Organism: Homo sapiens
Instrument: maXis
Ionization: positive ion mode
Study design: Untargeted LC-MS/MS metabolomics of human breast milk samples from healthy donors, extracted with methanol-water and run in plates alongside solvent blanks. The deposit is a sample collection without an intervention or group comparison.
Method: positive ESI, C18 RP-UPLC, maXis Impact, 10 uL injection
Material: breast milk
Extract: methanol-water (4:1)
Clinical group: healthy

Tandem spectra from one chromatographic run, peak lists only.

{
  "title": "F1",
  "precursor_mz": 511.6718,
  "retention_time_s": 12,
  "data": [[138.0550, 100], [204.0865, 60], [245.0512, 57], [263.0622, 49], [305.0710, 45], [186.0759, 37], [168.0641, 30], [365.1001, 19], [144.0648, 15], [126.0559, 13], [203.0386, 12], [246.0530, 11], [264.0642, 11], [161.0307, 10], [169.0362, 9], [247.0535, 9], [143.0185, 9], [306.0754, 8]]
}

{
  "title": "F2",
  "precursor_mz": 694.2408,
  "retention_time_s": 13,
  "data": [[354.1075, 100], [345.1022, 28], [264.0773, 20], [355.1096, 20], [273.0805, 15], [305.0722, 14], [255.0712, 12], [336.0962, 8], [346.1033, 6], [183.0504, 6], [365.0948, 6], [383.1032, 5], [425.1134, 5], [347.0835, 5], [145.0507, 4]]
}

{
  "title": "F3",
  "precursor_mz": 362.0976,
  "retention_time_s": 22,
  "data": [[279.0401, 100], [191.0398, 100], [145.0502, 81], [261.0288, 79], [182.0332, 70], [127.0386, 57], [272.0667, 46], [219.0182, 45], [200.0429, 43], [201.0076, 40], [237.0278, 37], [97.0280, 37], [263.0619, 34], [161.0263, 34], [163.0595, 33], [158.9959, 26], [177.0076, 21], [195.0197, 20]]
}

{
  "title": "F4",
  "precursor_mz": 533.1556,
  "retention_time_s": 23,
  "data": [[362.0971, 100], [191.0388, 41], [353.0897, 36], [272.0656, 36], [263.0604, 24], [281.0695, 23], [200.0443, 22], [182.0332, 22], [344.0870, 14], [321.0493, 13], [279.0370, 10], [363.0992, 9], [242.0554, 5], [332.0843, 5], [261.0283, 5], [254.0536, 5], [363.0586, 4]]
}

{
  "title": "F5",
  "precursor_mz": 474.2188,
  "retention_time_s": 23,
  "data": [[132.1015, 100], [86.0960, 27], [133.1057, 12], [163.0584, 10], [145.0500, 6], [130.0840, 4]]
}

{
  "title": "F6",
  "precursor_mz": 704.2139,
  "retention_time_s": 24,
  "data": [[365.1057, 100], [362.0970, 28], [163.0600, 13], [366.1093, 6], [325.1143, 5], [145.0499, 5], [353.0920, 4]]
}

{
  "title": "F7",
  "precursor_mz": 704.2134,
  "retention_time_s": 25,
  "data": [[365.1058, 100], [362.0966, 30], [163.0601, 14], [366.1088, 6], [145.0499, 6], [325.1125, 5], [353.0917, 5]]
}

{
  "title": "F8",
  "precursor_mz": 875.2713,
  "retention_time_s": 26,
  "data": [[362.0972, 100], [533.1526, 14], [363.1000, 9], [353.0919, 4], [533.6558, 4]]
}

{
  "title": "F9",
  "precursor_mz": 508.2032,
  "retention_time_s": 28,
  "data": [[120.0808, 100], [166.0861, 71], [121.0832, 14], [149.0595, 7], [167.0892, 6], [131.0490, 6], [365.1102, 4]]
}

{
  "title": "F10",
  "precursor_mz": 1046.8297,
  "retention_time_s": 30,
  "data": [[362.0971, 100], [533.1566, 39], [365.1053, 18], [533.6555, 16], [325.1150, 7], [343.1251, 6], [163.0598, 6], [534.1603, 5], [363.0991, 5]]
}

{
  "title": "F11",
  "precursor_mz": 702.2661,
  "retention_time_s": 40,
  "data": [[362.0967, 100], [365.1060, 26], [163.0606, 24], [145.0488, 13], [353.0934, 13], [325.1163, 13], [281.0708, 8], [363.0992, 7], [272.0665, 7], [263.0611, 4], [191.0420, 4]]
}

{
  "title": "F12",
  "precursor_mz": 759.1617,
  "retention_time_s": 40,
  "data": [[483.0989, 100], [321.0489, 55], [603.1450, 53], [279.0376, 45], [435.0557, 39], [261.0307, 22], [417.0421, 19], [437.0578, 17], [322.0560, 12], [484.1036, 12], [323.0544, 10], [418.0440, 8], [365.1053, 7], [511.1859, 7], [191.0362, 7], [397.0440, 7], [261.0711, 6], [97.0310, 6]]
}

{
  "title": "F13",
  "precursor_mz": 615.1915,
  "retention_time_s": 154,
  "data": [[337.1054, 100], [338.1074, 22], [301.0717, 20], [337.1513, 5], [296.9884, 5], [186.0327, 5], [323.0570, 5], [280.0961, 4], [302.0764, 4], [392.1086, 4], [448.5333, 4]]
}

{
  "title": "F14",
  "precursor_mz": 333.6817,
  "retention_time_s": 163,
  "data": [[110.0711, 100], [207.0867, 58], [235.0792, 34], [252.1066, 25], [332.1468, 15], [220.1434, 14], [331.1524, 13], [224.1139, 13], [105.0380, 12], [138.0690, 12], [159.1071, 12], [149.0624, 12], [234.1016, 11], [253.1034, 9], [118.0887, 9], [244.1212, 9], [190.0606, 9], [304.1783, 9]]
}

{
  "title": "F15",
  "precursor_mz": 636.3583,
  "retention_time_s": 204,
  "data": [[420.2292, 100], [110.0703, 71], [588.3458, 67], [183.1488, 66], [363.2094, 61], [322.1741, 54], [252.1095, 52], [294.1815, 52], [208.1075, 51], [393.2159, 50], [448.2280, 49], [468.7530, 43], [420.7289, 41], [392.2264, 30], [627.8517, 30], [379.1717, 30], [209.0910, 29], [205.1181, 28]]
}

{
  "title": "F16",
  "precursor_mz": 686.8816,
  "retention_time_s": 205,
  "data": [[230.1146, 100], [183.1488, 65], [211.1449, 58], [365.2071, 52], [282.1818, 50], [195.0767, 47], [119.0817, 47], [448.2322, 42], [252.1094, 39], [572.3309, 28], [413.7300, 26], [572.8300, 20], [110.0716, 20], [379.1715, 18], [615.3595, 18], [365.7073, 18], [334.1872, 18], [202.1193, 17]]
}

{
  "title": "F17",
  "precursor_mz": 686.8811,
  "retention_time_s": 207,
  "data": [[230.1143, 100], [211.1429, 74], [119.0821, 72], [252.1079, 64], [183.1477, 59], [195.0769, 58], [282.1810, 43], [572.3314, 34], [205.1182, 32], [448.2316, 31], [413.7357, 30], [365.2065, 26], [365.7090, 25], [202.1182, 23], [308.1822, 22], [519.2635, 20], [572.8315, 19], [178.0480, 18]]
}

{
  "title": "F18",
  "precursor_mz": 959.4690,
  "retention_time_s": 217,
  "data": [[286.1773, 100], [211.1450, 27], [183.1493, 23], [189.1245, 10], [287.1805, 9], [858.9091, 8], [800.8784, 6], [858.4140, 5]]
}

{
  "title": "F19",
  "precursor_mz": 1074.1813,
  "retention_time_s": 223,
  "data": [[286.1754, 100], [183.1477, 26], [287.1781, 23], [189.1234, 11], [1074.1681, 10], [211.1404, 9], [896.7260, 9], [940.0819, 7], [934.4551, 7], [734.3353, 6], [774.6692, 6], [979.1168, 6], [946.1010, 6], [244.0902, 5], [667.3021, 5], [310.2108, 5], [349.0663, 5], [245.0624, 5]]
}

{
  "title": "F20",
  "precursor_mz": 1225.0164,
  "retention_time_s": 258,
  "data": [[313.1848, 100], [1225.0205, 75], [426.2753, 69], [200.1014, 62], [1143.6523, 40], [862.4825, 28], [784.9459, 28], [172.1080, 26], [1144.6642, 25], [1219.3560, 23], [381.2490, 23], [448.2286, 23], [298.1764, 21], [785.4450, 19], [426.2310, 18], [863.4824, 18], [1219.0063, 18], [409.2453, 17]]
}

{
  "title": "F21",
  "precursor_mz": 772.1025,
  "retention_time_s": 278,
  "data": [[229.1540, 100], [226.1200, 37], [110.0727, 17], [120.0804, 17], [601.3003, 16], [339.2031, 16], [230.1573, 15], [226.1502, 10], [183.1525, 7], [743.9297, 7], [115.0900, 7], [447.2468, 6], [270.1836, 6], [198.1204, 6], [625.8395, 6], [227.1145, 6], [140.0746, 5], [213.0872, 5]]
}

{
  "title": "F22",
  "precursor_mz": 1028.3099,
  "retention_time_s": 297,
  "data": [[226.1195, 100], [199.1427, 55], [211.1446, 40], [198.1231, 33], [183.1496, 32], [171.1479, 27], [169.1330, 27], [436.2556, 25], [327.1682, 24], [511.2886, 21], [197.1324, 21], [226.1530, 19], [339.1993, 18], [323.1761, 17], [227.1051, 15], [453.2483, 14], [354.1765, 14], [470.2426, 14]]
}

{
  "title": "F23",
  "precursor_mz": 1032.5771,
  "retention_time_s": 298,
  "data": [[226.1193, 100], [211.1450, 42], [171.1488, 29], [199.1438, 28], [183.1489, 25], [323.1685, 25], [198.1253, 23], [436.2527, 21], [169.1332, 19], [197.1259, 18], [226.1571, 17], [227.1183, 16], [115.0879, 14], [312.2263, 14], [327.1676, 14], [458.2592, 14], [624.3705, 13], [339.2065, 12]]
}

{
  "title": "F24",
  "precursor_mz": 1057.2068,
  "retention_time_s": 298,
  "data": [[226.1194, 100], [211.1450, 72], [436.2495, 58], [183.1490, 49], [598.2993, 40], [624.3725, 37], [215.1405, 31], [280.1662, 28], [862.4860, 27], [204.0883, 27], [323.1761, 26], [282.1779, 26], [339.2013, 26], [946.5327, 26], [354.1790, 25], [697.3590, 23], [197.1269, 23], [129.1014, 23]]
}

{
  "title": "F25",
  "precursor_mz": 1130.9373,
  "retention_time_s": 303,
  "data": [[226.1180, 100], [211.1441, 41], [183.1482, 35], [323.1714, 31], [436.2558, 30], [624.3721, 28], [511.2875, 25], [354.1790, 24], [327.1666, 22], [470.2446, 21], [862.4771, 19], [453.2440, 19], [598.3022, 18], [339.2032, 17], [1043.0631, 17], [198.1247, 17], [426.2314, 16], [601.2982, 16]]
}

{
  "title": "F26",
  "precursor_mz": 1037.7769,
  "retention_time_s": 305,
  "data": [[226.1186, 100], [183.1504, 44], [211.1439, 38], [453.2510, 18], [323.1682, 18], [198.1244, 17], [136.0751, 17], [115.0854, 17], [169.1334, 16], [233.1301, 15], [169.0985, 15], [473.2441, 15], [511.2885, 13], [327.1705, 13], [354.1803, 13], [436.2557, 13], [268.1672, 13], [184.1516, 12]]
}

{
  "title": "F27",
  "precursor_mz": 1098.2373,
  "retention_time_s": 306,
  "data": [[226.1210, 100], [211.1419, 57], [198.1232, 39], [323.1685, 39], [197.1288, 37], [169.1347, 36], [436.2568, 31], [511.2888, 25], [697.3723, 25], [183.1521, 24], [227.1212, 22], [367.2350, 21], [624.3761, 21], [339.2048, 20], [295.1809, 19], [480.3082, 18], [566.3262, 18], [698.3601, 18]]
}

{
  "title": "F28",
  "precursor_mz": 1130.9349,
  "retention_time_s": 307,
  "data": [[226.1185, 100], [624.3747, 55], [436.2554, 53], [183.1489, 48], [511.2865, 39], [323.1745, 37], [354.1766, 32], [211.1474, 31], [198.1236, 26], [625.3718, 23], [327.1693, 23], [339.2039, 19], [598.3074, 17], [488.2133, 17], [115.0878, 17], [533.3077, 16], [552.3162, 16], [426.2316, 15]]
}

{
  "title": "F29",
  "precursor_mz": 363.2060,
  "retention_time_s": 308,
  "data": [[237.1007, 100], [219.0913, 19], [255.1113, 11], [238.1046, 8], [201.0782, 8], [183.0689, 7]]
}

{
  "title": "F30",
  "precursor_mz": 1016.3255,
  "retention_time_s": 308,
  "data": [[226.1196, 100], [211.1438, 51], [183.1488, 42], [640.3997, 38], [323.1721, 33], [354.1759, 32], [624.3750, 31], [511.2866, 26], [436.2580, 25], [198.1245, 23], [129.1022, 22], [862.4729, 21], [598.2960, 21], [245.1266, 20], [555.3124, 20], [527.3173, 19], [453.2431, 19], [257.1219, 18]]
}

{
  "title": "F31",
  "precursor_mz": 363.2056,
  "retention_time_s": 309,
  "data": [[237.1007, 100], [219.0902, 21], [201.0818, 11], [238.1049, 10], [255.1118, 9], [183.0709, 9]]
}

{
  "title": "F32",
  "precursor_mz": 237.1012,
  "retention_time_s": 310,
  "data": [[237.1006, 100], [219.0897, 22], [201.0791, 7], [183.0723, 4], [184.0722, 4], [131.0012, 3], [202.0886, 3], [175.0042, 2], [187.0270, 2], [220.0943, 2], [100.9762, 2], [180.9980, 2], [97.9790, 2], [185.0539, 2], [191.0470, 2], [98.9924, 2], [177.0420, 2], [128.9857, 2]]
}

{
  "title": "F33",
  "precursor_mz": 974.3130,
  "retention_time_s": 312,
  "data": [[226.1195, 100], [183.1502, 65], [211.1437, 48], [354.1764, 33], [323.1711, 33], [197.1298, 31], [624.3801, 30], [453.2525, 29], [155.1178, 28], [233.1325, 28], [511.2904, 27], [729.4019, 27], [339.2077, 25], [436.2590, 25], [226.1568, 23], [697.3633, 22], [240.0981, 22], [598.3033, 21]]
}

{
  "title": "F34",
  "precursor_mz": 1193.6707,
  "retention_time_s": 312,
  "data": [[226.1189, 100], [399.2233, 58], [381.2104, 52], [268.1277, 47], [286.1398, 44], [1059.6222, 39], [511.2905, 38], [211.1430, 36], [436.2512, 35], [371.2283, 35], [198.1246, 32], [183.1503, 31], [598.3028, 28], [1060.5970, 24], [354.1808, 24], [1143.6521, 23], [363.2005, 23], [624.3669, 22]]
}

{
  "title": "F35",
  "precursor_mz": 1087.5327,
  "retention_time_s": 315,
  "data": [[226.1187, 100], [211.1423, 49], [268.1299, 40], [436.2552, 37], [183.1492, 36], [323.1710, 31], [286.1396, 28], [453.2498, 22], [624.3725, 21], [381.2127, 19], [399.2231, 19], [325.1834, 18], [198.1198, 17], [511.2831, 17], [371.2289, 16], [1060.5674, 16], [1059.6262, 15], [408.2574, 15]]
}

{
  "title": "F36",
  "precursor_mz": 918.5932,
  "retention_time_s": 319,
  "data": [[226.1189, 100], [183.1488, 73], [211.1453, 45], [354.1762, 34], [298.1704, 20], [227.1214, 19], [453.2474, 19], [462.2445, 19], [624.3820, 19], [323.1737, 18], [197.1263, 18], [507.2284, 18], [171.1126, 18], [169.1361, 18], [198.1236, 18], [129.1011, 17], [598.3155, 17], [325.1889, 16]]
}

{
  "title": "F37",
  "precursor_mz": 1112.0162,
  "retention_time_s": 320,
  "data": [[226.1204, 100], [436.2482, 30], [183.1504, 28], [282.1770, 27], [566.3273, 26], [323.1736, 24], [169.1328, 24], [598.3023, 23], [211.1441, 21], [410.2455, 20], [280.1603, 20], [245.1238, 19], [453.2434, 18], [198.1231, 18], [697.3633, 17], [422.2390, 17], [911.4924, 17], [269.1685, 16]]
}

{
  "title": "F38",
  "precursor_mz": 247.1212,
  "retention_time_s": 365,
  "data": [[247.1228, 100], [211.0989, 33], [229.1112, 33], [131.0492, 8], [178.0146, 8], [245.1186, 7], [107.0520, 7], [231.1375, 6], [201.0463, 6], [175.0717, 6], [186.0504, 6], [116.9659, 5], [157.0495, 5], [112.9857, 5], [185.0329, 5]]
}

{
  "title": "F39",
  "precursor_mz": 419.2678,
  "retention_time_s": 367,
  "data": [[265.1328, 100], [247.1208, 58], [229.1109, 16], [211.1007, 13], [283.1440, 11], [266.1366, 10], [248.1279, 7], [419.2685, 5]]
}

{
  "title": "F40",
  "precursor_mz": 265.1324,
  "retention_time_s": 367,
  "data": [[265.1318, 100], [247.1234, 60], [229.1099, 21], [211.1028, 19], [248.1237, 7], [212.1002, 5], [121.1031, 3]]
}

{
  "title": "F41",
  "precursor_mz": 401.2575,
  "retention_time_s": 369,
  "data": [[265.1313, 100], [247.1236, 81], [211.1005, 32], [229.1077, 21], [283.1380, 12], [249.1540, 11], [247.0872, 10], [248.1216, 9], [266.1345, 9], [385.2815, 5], [324.0222, 5], [309.1740, 5], [168.0260, 5], [345.1888, 5], [328.1861, 5], [357.2284, 4], [278.0559, 4], [307.1483, 4]]
}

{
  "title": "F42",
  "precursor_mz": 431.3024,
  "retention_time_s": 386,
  "data": [[223.0497, 100], [275.1573, 71], [167.0247, 71], [203.1118, 66], [293.1643, 60], [331.1785, 60], [349.1907, 50], [149.0128, 49], [131.0015, 32], [294.2000, 30], [332.1823, 29], [112.0266, 28], [257.1409, 21], [239.1355, 21], [350.1961, 17], [276.1512, 17], [183.1753, 12], [294.6990, 11]]
}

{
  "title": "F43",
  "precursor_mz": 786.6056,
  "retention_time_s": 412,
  "data": [[184.0739, 100], [786.6036, 18], [603.5346, 16], [488.7126, 8], [95.0847, 7], [196.9528, 7], [382.6710, 7], [495.2943, 7], [601.5153, 6], [113.9621, 6], [631.1539, 6], [308.8465, 6], [339.3074, 6], [539.3409, 6], [262.9204, 5], [265.2645, 5], [408.1539, 5], [154.9754, 5]]
}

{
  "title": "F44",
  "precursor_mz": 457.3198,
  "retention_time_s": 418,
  "data": [[275.1523, 100], [293.1638, 48], [257.1425, 23], [276.1571, 13], [239.1316, 11], [294.1669, 6], [277.1838, 6], [311.1735, 5]]
}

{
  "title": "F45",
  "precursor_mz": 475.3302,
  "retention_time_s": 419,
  "data": [[275.1535, 100], [293.1623, 42], [257.1437, 21], [276.1549, 13], [239.1349, 12], [311.1715, 6], [294.1673, 5], [473.3305, 5]]
}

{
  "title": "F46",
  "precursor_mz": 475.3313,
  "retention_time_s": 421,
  "data": [[275.1522, 100], [293.1645, 68], [257.1435, 31], [276.1597, 20], [239.1309, 15], [311.1743, 11], [341.2068, 6], [240.1323, 5], [257.2681, 5], [457.3272, 5]]
}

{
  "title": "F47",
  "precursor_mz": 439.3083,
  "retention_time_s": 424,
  "data": [[275.1540, 100], [293.1649, 27], [257.1409, 24], [239.1346, 18], [276.1564, 9], [311.1714, 8], [140.0706, 5], [258.1453, 5], [240.1358, 4], [294.1725, 4]]
}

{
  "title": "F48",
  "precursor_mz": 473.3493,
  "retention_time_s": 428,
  "data": [[223.0495, 100], [303.1862, 66], [359.2112, 41], [217.1276, 40], [167.0241, 35], [112.0271, 33], [377.2188, 29], [322.2219, 24], [304.1850, 17], [285.1714, 17], [131.0047, 16], [321.1962, 16], [267.1654, 16], [149.0136, 16], [185.0348, 11], [322.7362, 8], [378.2238, 7], [218.1332, 7]]
}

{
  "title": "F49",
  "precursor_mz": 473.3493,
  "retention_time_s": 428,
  "data": [[223.0494, 100], [303.1848, 53], [112.0290, 27], [167.0240, 21], [131.0012, 21], [285.1749, 20], [359.2104, 20], [217.1277, 18], [149.0105, 14], [121.0335, 12], [267.1643, 12], [322.2323, 11], [377.2184, 10], [268.1689, 9], [321.1992, 8], [304.1833, 8], [224.0458, 7], [109.1015, 6]]
}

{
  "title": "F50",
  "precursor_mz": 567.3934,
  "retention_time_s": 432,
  "data": [[303.1839, 100], [301.1682, 55], [283.1573, 27], [567.3950, 23], [285.1719, 20], [267.1620, 15], [304.1877, 14], [321.1932, 12], [341.2017, 9], [359.2069, 9], [325.2241, 7], [339.2080, 7], [265.1507, 7], [302.1759, 6], [184.9750, 6], [278.2908, 6], [157.0392, 6], [180.9626, 6]]
}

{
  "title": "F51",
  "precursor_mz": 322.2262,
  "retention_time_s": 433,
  "data": [[303.1844, 100], [267.1632, 35], [285.1728, 34], [131.0014, 23], [167.0246, 22], [223.0558, 21], [304.1867, 18], [149.0108, 17], [285.2480, 11], [185.0365, 6], [301.1724, 6], [112.9913, 6], [211.2032, 6], [283.1793, 6], [132.0041, 6], [268.1650, 6], [286.1806, 5], [112.0263, 5]]
}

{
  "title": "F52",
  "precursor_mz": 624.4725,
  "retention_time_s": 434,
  "data": [[325.2350, 100], [622.0293, 97], [322.2262, 20], [217.1262, 17], [540.0060, 17], [326.2390, 10], [323.2544, 9], [477.9904, 8], [322.7292, 7], [558.0180, 7], [223.0469, 6], [303.1845, 6], [476.0027, 5]]
}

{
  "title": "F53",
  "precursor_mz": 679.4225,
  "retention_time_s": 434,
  "data": [[303.1847, 100], [375.2524, 50], [359.2131, 36], [285.1731, 26], [569.4135, 21], [321.1968, 19], [304.1878, 18], [341.2007, 16], [184.0738, 15], [376.2524, 11], [587.4130, 9], [377.2232, 8], [395.1917, 7], [267.1631, 6], [377.1723, 6], [551.3964, 5], [335.1877, 5], [286.1763, 5]]
}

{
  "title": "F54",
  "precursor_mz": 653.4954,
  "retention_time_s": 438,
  "data": [[325.2357, 100], [351.2510, 82], [352.2552, 19], [326.2377, 15], [335.2392, 5], [311.1906, 4]]
}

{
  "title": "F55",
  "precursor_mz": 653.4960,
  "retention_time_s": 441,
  "data": [[325.2346, 100], [351.2506, 80], [326.2366, 13], [352.2520, 13], [315.1646, 6], [321.2416, 5], [323.2577, 4], [121.1011, 4]]
}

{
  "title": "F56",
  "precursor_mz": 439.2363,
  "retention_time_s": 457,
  "data": [[337.2070, 100], [319.1932, 57], [338.2047, 45], [355.2157, 36], [320.2069, 16], [143.0856, 6], [337.2591, 5], [283.2680, 5], [227.1132, 5], [212.9962, 5], [149.0116, 5], [171.0100, 5], [422.8292, 5], [125.0006, 5], [194.9992, 5], [288.2068, 4], [182.1186, 4], [340.1942, 4]]
}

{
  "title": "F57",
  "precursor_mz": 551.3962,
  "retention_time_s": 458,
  "data": [[337.2084, 100], [319.1935, 58], [374.2587, 52], [197.1192, 52], [355.2157, 33], [206.1256, 30], [374.7596, 29], [131.0016, 29], [243.1383, 28], [338.2106, 22], [393.2256, 19], [149.0121, 18], [263.2355, 17], [167.0223, 13], [82.0746, 11], [135.1153, 11], [100.9900, 11], [180.9539, 10]]
}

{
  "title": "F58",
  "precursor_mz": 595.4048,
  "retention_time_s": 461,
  "data": [[335.1896, 100], [317.1795, 80], [336.1930, 18], [318.1830, 15]]
}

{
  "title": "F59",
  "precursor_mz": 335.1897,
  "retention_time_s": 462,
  "data": [[335.1908, 100], [317.1789, 98], [318.1803, 19], [174.9888, 17], [140.9905, 14], [229.0376, 14], [170.9971, 13], [333.1506, 13], [146.9961, 12], [225.0429, 12], [149.0092, 12], [178.9809, 11], [227.0457, 11], [185.0097, 11], [159.0110, 11], [184.9797, 10], [213.0039, 10], [169.0175, 10]]
}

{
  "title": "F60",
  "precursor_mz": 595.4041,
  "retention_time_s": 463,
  "data": [[335.1905, 100], [317.1795, 75], [336.1923, 24], [318.1844, 9], [353.2014, 6], [319.1881, 5]]
}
